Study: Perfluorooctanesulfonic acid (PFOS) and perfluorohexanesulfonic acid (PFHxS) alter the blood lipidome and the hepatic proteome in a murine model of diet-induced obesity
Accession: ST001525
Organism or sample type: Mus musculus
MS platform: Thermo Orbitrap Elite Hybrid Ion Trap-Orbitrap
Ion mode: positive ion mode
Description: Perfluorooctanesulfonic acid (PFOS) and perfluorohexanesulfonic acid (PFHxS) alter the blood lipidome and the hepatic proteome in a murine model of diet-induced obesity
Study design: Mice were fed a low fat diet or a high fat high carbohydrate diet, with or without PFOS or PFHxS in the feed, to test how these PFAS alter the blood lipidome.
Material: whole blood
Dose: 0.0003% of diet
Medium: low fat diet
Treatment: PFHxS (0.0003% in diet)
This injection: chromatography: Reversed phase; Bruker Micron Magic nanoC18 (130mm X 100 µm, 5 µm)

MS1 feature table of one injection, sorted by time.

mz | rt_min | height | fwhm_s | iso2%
501.107 | 38.40 | 1.1e3 | 108 | -
538.149 | 38.40 | 1.0e3 | 30 | -
727.142 | 38.40 | 9.2e2 | 31 | -
447.099 | 38.45 | 4.8e3 | 160 | -
433.089 | 38.45 | 2.5e3 | 65 | -
552.018 | 38.45 | 2.2e3 | 115 | -
491.085 | 38.45 | 2.0e3 | 70 | -
702.940 | 38.45 | 1.9e3 | 70 | -
703.212 | 38.45 | 1.9e3 | 186 | -
539.276 | 38.45 | 1.1e3 | 15 | -
413.058 | 38.51 | 1.8e3 | 15 | -
423.148 | 38.51 | 1.2e3 | 44 | -
533.114 | 38.51 | 1.2e3 | 76 | -
764.521 | 38.51 | 1.2e3 | 109 | -
1001.287 | 38.51 | 1.1e3 | 75 | -
541.120 | 38.51 | 8.6e2 | 33 | -
607.114 | 38.57 | 2.0e3 | 167 | -
470.087 | 38.57 | 1.9e3 | 97 | -
667.174 | 38.57 | 1.8e3 | 150 | -
366.288 | 38.57 | 1.0e3 | 16 | -
517.101 | 38.57 | 9.8e2 | 19 | -
381.101 | 38.60 | 1.5e4 | 19 | -
398.041 | 38.60 | 3.1e3 | 66 | -
399.039 | 38.60 | 3.0e3 | 19 | -
577.125 | 38.60 | 2.9e3 | 113 | -
1147.326 | 38.60 | 1.0e3 | 31 | -
632.568 | 38.60 | 9.4e2 | 44 | -
834.218 | 38.60 | 8.8e2 | 47 | -
545.078 | 38.67 | 7.1e3 | 182 | -
391.152 | 38.67 | 5.9e3 | 12 | -
765.154 | 38.67 | 5.7e3 | 150 | -
354.646 | 38.67 | 1.1e3 | 33 | -
443.104 | 38.67 | 1.0e3 | 61 | -
537.967 | 38.67 | 7.6e2 | 24 | -
565.565 | 38.67 | 7.4e2 | 27 | -
707.167 | 38.71 | 5.9e3 | 199 | -
543.099 | 38.71 | 1.7e3 | 97 | -
402.345 | 38.71 | 1.3e3 | 79 | -
383.063 | 38.71 | 1.1e3 | 44 | -
668.175 | 38.71 | 1.1e3 | 97 | -
515.122 | 38.71 | 8.4e2 | 20 | -
779.230 | 38.71 | 7.5e2 | 15 | -
636.147 | 38.77 | 3.3e3 | 184 | -
545.115 | 38.77 | 1.5e3 | 128 | -
503.071 | 38.77 | 1.3e3 | 72 | -
383.101 | 38.77 | 1.2e3 | 53 | -
355.442 | 38.77 | 1.1e3 | 24 | -
499.146 | 38.77 | 1.0e3 | 47 | -
911.235 | 38.77 | 1.0e3 | 52 | -
533.042 | 38.77 | 9.9e2 | 31 | -
915.191 | 38.77 | 8.8e2 | 27 | -
595.380 | 38.77 | 8.1e2 | 54 | -
1043.265 | 38.77 | 7.9e2 | 29 | -
924.268 | 38.80 | 2.2e3 | 100 | -
640.088 | 38.80 | 1.6e3 | 84 | -
355.532 | 38.80 | 1.2e3 | 28 | -
354.789 | 38.80 | 1.0e3 | 31 | -
1146.325 | 38.80 | 8.2e2 | 33 | -
473.076 | 38.85 | 5.2e3 | 174 | -
402.988 | 38.85 | 2.1e3 | 80 | -
582.245 | 38.85 | 1.4e3 | 38 | -
413.266 | 38.85 | 1.1e3 | 37 | -
391.109 | 38.85 | 9.3e2 | 18 | -
659.286 | 38.87 | 1.8e3 | 37 | -
355.416 | 38.87 | 1.3e3 | 13 | -
419.037 | 38.87 | 1.2e3 | 37 | -
483.151 | 38.87 | 1.1e3 | 72 | -
745.593 | 38.87 | 8.9e2 | 33 | -
463.303 | 38.87 | 7.9e2 | 14 | -
595.154 | 38.92 | 1.1e3 | 31 | -
420.030 | 38.92 | 9.7e2 | 24 | -
637.304 | 38.96 | 8.6e3 | 37 | -
788.614 | 38.96 | 4.6e3 | 68 | -
525.179 | 38.96 | 3.5e3 | 31 | -
413.058 | 38.96 | 2.1e3 | 33 | -
355.479 | 38.96 | 1.3e3 | 16 | -
399.075 | 38.96 | 1.3e3 | 79 | -
538.149 | 38.96 | 9.2e2 | 64 | -
443.334 | 38.96 | 8.3e2 | 35 | -
354.602 | 39.01 | 1.0e3 | 17 | -
818.589 | 39.01 | 9.6e2 | 39 | -
406.351 | 39.01 | 7.2e2 | 19 | -
698.059 | 39.01 | 6.9e2 | 20 | -
581.241 | 39.04 | 4.3e3 | 33 | -
1148.324 | 39.04 | 1.1e3 | 49 | -
369.125 | 39.06 | 1.2e3 | 56 | -
1055.297 | 39.06 | 7.8e2 | 10 | -
638.307 | 39.09 | 3.0e3 | 37 | -
355.356 | 39.09 | 1.0e3 | 56 | -
400.005 | 39.09 | 8.1e2 | 59 | -
554.175 | 39.12 | 1.4e4 | 203 | 25
375.250 | 39.12 | 6.6e2 | 18 | -
421.233 | 39.15 | 1.1e4 | 8 | -
399.251 | 39.15 | 5.5e3 | 8 | -
599.114 | 39.15 | 3.7e3 | 11 | -
365.135 | 39.15 | 2.8e3 | 17 | -
594.157 | 39.15 | 1.8e3 | 186 | -
355.328 | 39.15 | 1.3e3 | 23 | -
374.103 | 39.17 | 2.8e3 | 31 | -
353.345 | 39.17 | 2.3e3 | 20 | -
354.801 | 39.17 | 1.2e3 | 43 | -
355.399 | 39.17 | 1.1e3 | 48 | -
354.745 | 39.17 | 9.7e2 | 36 | -
354.700 | 39.22 | 2.0e3 | 18 | -
355.440 | 39.22 | 1.7e3 | 35 | -
480.309 | 39.22 | 8.4e2 | 16 | -
625.391 | 39.28 | 1.6e3 | 12 | -
355.413 | 39.28 | 1.5e3 | 23 | -
489.339 | 39.28 | 1.4e3 | 12 | -
354.631 | 39.28 | 1.1e3 | 32 | -
526.328 | 39.28 | 1.0e3 | 23 | -
401.288 | 39.32 | 4.6e3 | 15 | -
445.313 | 39.32 | 2.8e3 | 13 | -
581.364 | 39.32 | 2.5e3 | 15 | -
354.806 | 39.32 | 1.9e3 | 57 | -
355.445 | 39.32 | 1.7e3 | 12 | -
355.519 | 39.32 | 1.3e3 | 32 | -
354.694 | 39.32 | 1.3e3 | 33 | -
354.587 | 39.32 | 1.2e3 | 56 | -
469.313 | 39.32 | 1.0e3 | 18 | -
597.133 | 39.32 | 8.5e2 | 18 | -
414.057 | 39.32 | 6.4e2 | 33 | -
537.339 | 39.34 | 3.3e3 | 13 | -
357.259 | 39.34 | 2.7e3 | 13 | -
355.434 | 39.34 | 1.4e3 | 36 | -
544.338 | 39.34 | 1.3e3 | 33 | -
354.706 | 39.34 | 1.0e3 | 27 | -
493.313 | 39.38 | 4.3e3 | 13 | -
354.688 | 39.38 | 1.6e3 | 20 | -
355.545 | 39.38 | 1.3e3 | 57 | -
355.370 | 39.38 | 1.1e3 | 66 | -
355.484 | 39.38 | 1.1e3 | 37 | -
385.293 | 39.38 | 9.5e2 | 78 | -
473.345 | 39.38 | 7.5e2 | 20 | -
449.287 | 39.42 | 3.1e3 | 11 | -
355.507 | 39.42 | 1.4e3 | 102 | -
355.564 | 39.42 | 1.3e3 | 24 | -
354.519 | 39.42 | 1.1e3 | 33 | -
712.127 | 39.42 | 7.0e2 | 38 | -
389.112 | 39.44 | 1.2e4 | 11 | 16
405.262 | 39.44 | 2.8e3 | 10 | -
354.763 | 39.44 | 1.5e3 | 28 | -
396.068 | 39.44 | 1.4e3 | 15 | -
354.711 | 39.44 | 1.3e3 | 49 | -
361.234 | 39.44 | 1.0e3 | 11 | -
429.319 | 39.44 | 9.2e2 | 35 | -
354.629 | 39.50 | 1.7e3 | 30 | -
354.608 | 39.50 | 1.6e3 | 78 | -
355.340 | 39.50 | 1.4e3 | 43 | -
355.365 | 39.50 | 1.1e3 | 23 | -
354.557 | 39.50 | 1.1e3 | 50 | -
355.577 | 39.50 | 1.0e3 | 43 | -
399.308 | 39.50 | 1.0e3 | 41 | -
383.204 | 39.56 | 5.4e3 | 12 | -
355.533 | 39.56 | 1.9e3 | 15 | -
354.676 | 39.56 | 1.5e3 | 23 | -
355.608 | 39.56 | 9.2e2 | 27 | -
523.133 | 39.56 | 7.0e2 | 33 | -
357.334 | 39.56 | 6.8e2 | 19 | -
623.092 | 39.56 | 6.5e2 | 12 | -
564.126 | 39.60 | 2.5e3 | 68 | -
355.429 | 39.60 | 1.3e3 | 90 | -
354.704 | 39.60 | 1.2e3 | 46 | -
355.382 | 39.60 | 1.2e3 | 25 | -
354.599 | 39.60 | 8.9e2 | 15 | -
608.392 | 39.60 | 6.0e2 | 18 | -
373.103 | 39.62 | 1.0e4 | 126 | -
354.612 | 39.62 | 1.7e3 | 43 | -
354.643 | 39.62 | 1.5e3 | 38 | -
355.463 | 39.62 | 1.4e3 | 21 | -
544.106 | 39.62 | 1.3e3 | 70 | -
354.794 | 39.62 | 1.2e3 | 34 | -
355.477 | 39.62 | 1.1e3 | 32 | -
355.503 | 39.65 | 1.6e3 | 64 | -
355.514 | 39.65 | 1.5e3 | 35 | -
355.496 | 39.65 | 1.5e3 | 44 | -
355.550 | 39.65 | 1.1e3 | 48 | -
355.619 | 39.65 | 1.0e3 | 30 | -
355.658 | 39.65 | 8.0e2 | 24 | -
1024.238 | 39.65 | 6.0e2 | 16 | -
355.334 | 39.70 | 2.1e3 | 93 | -
575.104 | 39.70 | 2.0e3 | 91 | -
354.638 | 39.70 | 1.7e3 | 53 | -
354.784 | 39.70 | 1.1e3 | 40 | -
577.103 | 39.70 | 1.0e3 | 48 | -
354.665 | 39.70 | 9.5e2 | 18 | -
355.649 | 39.70 | 6.8e2 | 14 | -
1261.327 | 39.70 | 6.7e2 | 17 | -
748.527 | 39.70 | 6.6e2 | 32 | -
591.120 | 39.70 | 6.2e2 | 27 | -
1006.243 | 39.70 | 6.2e2 | 30 | -
354.717 | 39.72 | 1.5e3 | 23 | -
354.754 | 39.72 | 1.3e3 | 58 | -
354.737 | 39.72 | 1.2e3 | 56 | -
355.467 | 39.72 | 1.1e3 | 72 | -
355.592 | 39.72 | 1.1e3 | 44 | -
768.153 | 39.72 | 1.0e3 | 56 | -
355.559 | 39.72 | 1.0e3 | 73 | -
383.243 | 39.72 | 8.1e2 | 13 | -
355.388 | 39.77 | 1.5e3 | 46 | -
354.747 | 39.77 | 8.6e2 | 18 | -
406.350 | 39.77 | 8.2e2 | 26 | -
711.145 | 39.77 | 7.6e2 | 42 | -
355.641 | 39.77 | 7.1e2 | 15 | -
425.288 | 39.80 | 2.4e3 | 25 | -
494.323 | 39.80 | 1.4e3 | 50 | -
354.722 | 39.80 | 1.3e3 | 58 | -
355.452 | 39.80 | 1.2e3 | 61 | -
354.550 | 39.80 | 9.4e2 | 44 | -
772.547 | 39.80 | 8.3e2 | 10 | -
376.096 | 39.80 | 7.6e2 | 27 | -
400.342 | 39.82 | 1.3e3 | 128 | -
355.360 | 39.82 | 1.2e3 | 42 | -
354.777 | 39.82 | 1.1e3 | 67 | -
354.631 | 39.85 | 1.4e3 | 20 | -
355.376 | 39.85 | 1.3e3 | 91 | -
355.596 | 39.85 | 1.3e3 | 50 | -
355.388 | 39.85 | 1.2e3 | 17 | -
355.488 | 39.85 | 1.2e3 | 115 | -
354.544 | 39.85 | 1.2e3 | 38 | -
355.540 | 39.85 | 1.1e3 | 42 | -
719.405 | 39.85 | 1.1e3 | 7 | -
675.378 | 39.85 | 1.0e3 | 12 | -
576.105 | 39.85 | 8.6e2 | 63 | -
631.353 | 39.85 | 8.2e2 | 10 | -
355.624 | 39.85 | 7.7e2 | 30 | -
548.095 | 39.85 | 6.6e2 | 22 | -
575.502 | 39.85 | 6.4e2 | 23 | -
354.681 | 39.89 | 1.5e3 | 39 | -
355.422 | 39.89 | 1.3e3 | 40 | -
568.339 | 39.89 | 1.2e3 | 33 | -
354.616 | 39.89 | 1.0e3 | 46 | -
355.383 | 39.89 | 9.9e2 | 8 | -
537.149 | 39.92 | 2.3e3 | 66 | -
557.172 | 39.92 | 1.6e3 | 49 | -
369.336 | 39.92 | 1.6e3 | 58 | -
355.336 | 39.92 | 1.5e3 | 33 | -
411.172 | 39.92 | 1.2e3 | 63 | -
835.501 | 39.92 | 9.7e2 | 10 | -
476.313 | 39.92 | 9.4e2 | 58 | -
501.107 | 39.92 | 8.8e2 | 23 | -
485.360 | 39.92 | 7.6e2 | 30 | -
508.083 | 39.92 | 7.0e2 | 25 | -
607.134 | 39.92 | 6.6e2 | 26 | -
554.175 | 39.95 | 1.4e4 | 46 | -
397.078 | 39.95 | 7.3e3 | 32 | 13
365.284 | 39.95 | 2.3e3 | 57 | -
769.494 | 39.95 | 1.5e3 | 14 | -
786.519 | 39.95 | 1.1e3 | 9 | -
395.352 | 39.95 | 8.8e2 | 78 | -
783.166 | 39.95 | 8.4e2 | 38 | -
449.097 | 39.95 | 8.1e2 | 28 | -
396.062 | 39.95 | 7.9e2 | 17 | -
361.067 | 39.95 | 7.4e2 | 20 | -
703.423 | 39.98 | 2.1e3 | 14 | -
725.467 | 39.98 | 1.8e3 | 14 | -
547.094 | 39.98 | 1.7e3 | 75 | -
354.699 | 39.98 | 1.5e3 | 39 | -
747.449 | 39.98 | 1.4e3 | 16 | -
354.797 | 39.98 | 1.2e3 | 30 | -
355.349 | 39.98 | 1.1e3 | 37 | -
620.098 | 39.98 | 8.6e2 | 41 | -
681.441 | 40.04 | 1.2e3 | 10 | -
659.396 | 40.04 | 1.2e3 | 10 | -
354.769 | 40.04 | 1.1e3 | 70 | -
354.565 | 40.04 | 9.6e2 | 30 | -
699.056 | 40.04 | 7.8e2 | 30 | -
354.337 | 40.04 | 7.3e2 | 19 | -
1044.264 | 40.04 | 6.8e2 | 16 | -
637.107 | 40.09 | 4.0e3 | 192 | 34
355.414 | 40.09 | 1.3e3 | 83 | -
426.358 | 40.09 | 1.3e3 | 108 | -
355.321 | 40.09 | 1.2e3 | 34 | -
414.091 | 40.09 | 9.7e2 | 20 | -
457.117 | 40.09 | 8.0e2 | 64 | -
367.069 | 40.09 | 7.1e2 | 10 | -
788.614 | 40.13 | 3.8e3 | 46 | -
619.096 | 40.13 | 1.8e3 | 117 | -
472.060 | 40.13 | 1.6e3 | 79 | -
355.407 | 40.13 | 1.2e3 | 27 | -
354.708 | 40.13 | 1.1e3 | 18 | -
355.574 | 40.13 | 1.0e3 | 18 | -
631.191 | 40.13 | 7.8e2 | 49 | -
684.007 | 40.13 | 6.8e2 | 18 | -
455.350 | 40.13 | 6.6e2 | 26 | -
355.406 | 40.17 | 1.5e3 | 58 | -
473.057 | 40.17 | 1.1e3 | 69 | -
355.518 | 40.17 | 1.1e3 | 28 | -
367.245 | 40.17 | 1.1e3 | 38 | -
632.568 | 40.17 | 8.2e2 | 30 | -
355.440 | 40.21 | 1.2e3 | 18 | -
425.110 | 40.21 | 1.2e3 | 87 | -
355.601 | 40.21 | 9.2e2 | 45 | -
720.588 | 40.21 | 9.1e2 | 43 | -
709.166 | 40.26 | 2.4e3 | 81 | -
704.210 | 40.26 | 1.3e3 | 103 | -
354.732 | 40.26 | 1.1e3 | 26 | -
663.428 | 40.26 | 1.0e3 | 9 | -
496.340 | 40.26 | 8.3e2 | 11 | -
367.300 | 40.26 | 8.0e2 | 38 | -
439.088 | 40.26 | 7.9e2 | 25 | -
912.235 | 40.26 | 7.9e2 | 21 | -
772.547 | 40.26 | 7.8e2 | 32 | -
367.336 | 40.26 | 7.5e2 | 27 | -
369.125 | 40.28 | 6.4e3 | 11 | -
353.344 | 40.28 | 5.6e3 | 60 | -
713.106 | 40.28 | 1.2e3 | 57 | -
355.357 | 40.28 | 1.2e3 | 35 | -
501.107 | 40.28 | 7.9e2 | 13 | -
641.069 | 40.28 | 7.7e2 | 28 | -
1220.345 | 40.28 | 7.4e2 | 11 | -
625.518 | 40.28 | 7.2e2 | 12 | -
714.090 | 40.28 | 6.4e2 | 24 | -
467.101 | 40.34 | 3.1e3 | 96 | -
354.636 | 40.34 | 1.2e3 | 21 | -
480.157 | 40.34 | 1.0e3 | 32 | -
771.485 | 40.34 | 7.0e2 | 12 | -
705.476 | 40.39 | 1.3e3 | 14 | -
604.404 | 40.39 | 1.2e3 | 11 | -
531.350 | 40.39 | 1.2e3 | 9 | -
487.324 | 40.39 | 1.1e3 | 7 | -
661.451 | 40.39 | 1.1e3 | 20 | -
469.099 | 40.39 | 8.5e2 | 41 | -
727.161 | 40.39 | 7.7e2 | 21 | -
609.360 | 40.39 | 7.0e2 | 9 | -
521.117 | 40.42 | 9.9e3 | 16 | 24
564.107 | 40.42 | 4.9e3 | 16 | -
683.433 | 40.42 | 2.4e3 | 16 | -
727.459 | 40.42 | 1.3e3 | 12 | -
678.477 | 40.42 | 1.2e3 | 12 | -
560.378 | 40.42 | 1.2e3 | 9 | -
355.524 | 40.42 | 1.2e3 | 89 | -
565.334 | 40.42 | 1.1e3 | 9 | -
581.084 | 40.42 | 1.1e3 | 57 | -
399.272 | 40.42 | 1.0e3 | 6 | -
455.065 | 40.42 | 9.8e2 | 61 | -
433.255 | 40.44 | 2.0e3 | 15 | -
573.398 | 40.44 | 1.5e3 | 16 | -
669.173 | 40.44 | 1.4e3 | 44 | -
355.571 | 40.44 | 1.2e3 | 32 | -
443.298 | 40.44 | 1.2e3 | 9 | -
355.399 | 40.44 | 9.8e2 | 31 | -
639.406 | 40.47 | 3.4e3 | 13 | -
667.175 | 40.47 | 3.0e3 | 59 | -
477.282 | 40.47 | 1.8e3 | 16 | -
634.451 | 40.47 | 1.8e3 | 15 | -
389.230 | 40.47 | 1.4e3 | 9 | -
354.823 | 40.47 | 1.1e3 | 14 | -
595.380 | 40.49 | 4.0e3 | 22 | -
617.424 | 40.49 | 1.5e3 | 13 | -
590.425 | 40.49 | 1.4e3 | 16 | -
354.713 | 40.49 | 1.1e3 | 48 | -
459.328 | 40.49 | 1.0e3 | 9 | -
607.133 | 40.49 | 7.5e2 | 35 | -
431.069 | 40.54 | 8.3e3 | 57 | -
395.099 | 40.54 | 2.0e3 | 57 | -
529.372 | 40.54 | 1.4e3 | 17 | -
355.369 | 40.54 | 7.7e2 | 17 | -
551.354 | 40.57 | 7.0e3 | 14 | -
371.276 | 40.57 | 3.7e3 | 10 | -
415.303 | 40.57 | 2.5e3 | 13 | -
546.399 | 40.57 | 1.6e3 | 11 | -
485.346 | 40.57 | 1.4e3 | 11 | -
355.431 | 40.57 | 1.3e3 | 47 | -
537.967 | 40.57 | 7.5e2 | 37 | -
507.328 | 40.59 | 8.8e3 | 13 | -
355.318 | 40.59 | 1.2e3 | 12 | -
414.091 | 40.59 | 7.5e2 | 22 | -
815.634 | 40.59 | 7.2e2 | 46 | -
463.303 | 40.62 | 8.6e3 | 15 | -
441.321 | 40.62 | 1.4e3 | 15 | -
354.640 | 40.62 | 9.6e2 | 24 | -
354.780 | 40.62 | 8.3e2 | 27 | -
419.277 | 40.65 | 1.0e4 | 15 | -
425.215 | 40.65 | 8.9e3 | 8 | -
375.250 | 40.65 | 5.4e3 | 15 | -
711.145 | 40.65 | 2.3e3 | 49 | -
355.515 | 40.65 | 1.1e3 | 16 | -
709.147 | 40.68 | 6.9e3 | 35 | -
354.562 | 40.68 | 1.0e3 | 15 | -
432.069 | 40.70 | 2.1e3 | 78 | -
738.645 | 40.70 | 6.4e2 | 23 | -
468.102 | 40.74 | 1.1e3 | 50 | -
355.553 | 40.74 | 7.8e2 | 20 | -
439.125 | 40.80 | 9.0e2 | 29 | -
854.247 | 40.80 | 8.7e2 | 69 | -
383.141 | 40.92 | 1.5e4 | 14 | -
760.200 | 41.07 | 1.1e4 | 95 | 45
1072.306 | 41.07 | 1.0e4 | 82 | 80
855.205 | 41.07 | 9.5e3 | 31 | 40
1078.262 | 41.07 | 8.4e3 | 29 | 46
478.000 | 41.07 | 7.6e3 | 29 | -
799.181 | 41.07 | 6.6e3 | 28 | 53
1077.261 | 41.07 | 5.9e3 | 62 | -
908.237 | 41.07 | 5.8e3 | 96 | 62
784.585 | 41.07 | 5.6e3 | 59 | -
782.186 | 41.07 | 5.4e3 | 25 | 28
725.163 | 41.07 | 5.3e3 | 28 | 36
806.568 | 41.07 | 5.1e3 | 35 | -
781.186 | 41.07 | 4.8e3 | 112 | -
